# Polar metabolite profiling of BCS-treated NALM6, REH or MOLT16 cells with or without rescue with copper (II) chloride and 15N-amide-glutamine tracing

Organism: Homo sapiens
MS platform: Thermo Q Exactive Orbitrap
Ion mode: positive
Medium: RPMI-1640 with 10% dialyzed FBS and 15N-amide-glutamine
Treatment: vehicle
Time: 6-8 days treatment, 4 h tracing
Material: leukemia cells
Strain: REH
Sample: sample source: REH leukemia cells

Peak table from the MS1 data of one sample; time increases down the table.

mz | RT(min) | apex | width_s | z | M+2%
124.051 | 0.17 | 4.2e5 | 11 | - | -
124.093 | 0.17 | 2.7e5 | 14 | - | -
86.073 | 0.17 | 1.8e5 | 8 | - | -
120.085 | 0.17 | 8.4e4 | 27 | - | -
124.124 | 0.19 | 2.0e5 | 45 | - | -
193.128 | 0.19 | 8.8e4 | 11 | - | -
88.051 | 0.24 | 7.9e4 | 33 | - | -
151.106 | 0.24 | 6.6e4 | 11 | - | -
154.990 | 0.27 | 5.4e5 | 129 | - | -
215.114 | 0.27 | 1.0e5 | 59 | - | -
207.088 | 0.27 | 8.2e4 | 32 | - | -
99.092 | 0.29 | 5.6e5 | 27 | - | -
86.073 | 0.29 | 1.5e5 | 11 | - | -
99.068 | 0.29 | 1.4e5 | 15 | - | -
98.074 | 0.29 | 8.8e4 | 9 | - | -
403.304 | 0.29 | 7.6e4 | 9 | - | -
156.139 | 0.32 | 7.8e4 | 15 | - | -
252.109 | 0.32 | 7.3e4 | 51 | - | -
166.061 | 0.37 | 7.2e4 | 50 | - | -
135.081 | 0.39 | 2.1e5 | 54 | - | -
198.088 | 0.39 | 1.0e5 | 57 | - | -
158.056 | 0.39 | 9.1e4 | 42 | - | -
258.145 | 0.39 | 7.8e4 | 24 | - | -
143.118 | 0.39 | 7.8e4 | 26 | - | -
98.060 | 0.39 | 7.2e4 | 20 | - | -
146.981 | 0.39 | 7.0e4 | 12 | - | -
171.077 | 0.39 | 6.8e4 | 21 | - | -
98.097 | 0.39 | 6.7e4 | 15 | - | -
73.076 | 0.44 | 5.9e5 | 23 | - | -
186.124 | 0.44 | 8.2e4 | 63 | - | -
98.079 | 0.44 | 7.2e4 | 12 | - | -
209.140 | 0.47 | 7.9e4 | 38 | - | -
187.083 | 0.47 | 7.6e4 | 23 | - | -
221.103 | 0.49 | 1.0e5 | 26 | - | -
145.061 | 0.49 | 9.9e4 | 30 | - | -
438.220 | 0.49 | 9.0e4 | 74 | - | -
286.248 | 0.49 | 7.7e4 | 50 | - | -
537.192 | 0.49 | 7.7e4 | 84 | - | -
279.092 | 0.49 | 7.6e4 | 26 | - | -
237.109 | 0.49 | 6.5e4 | 9 | - | -
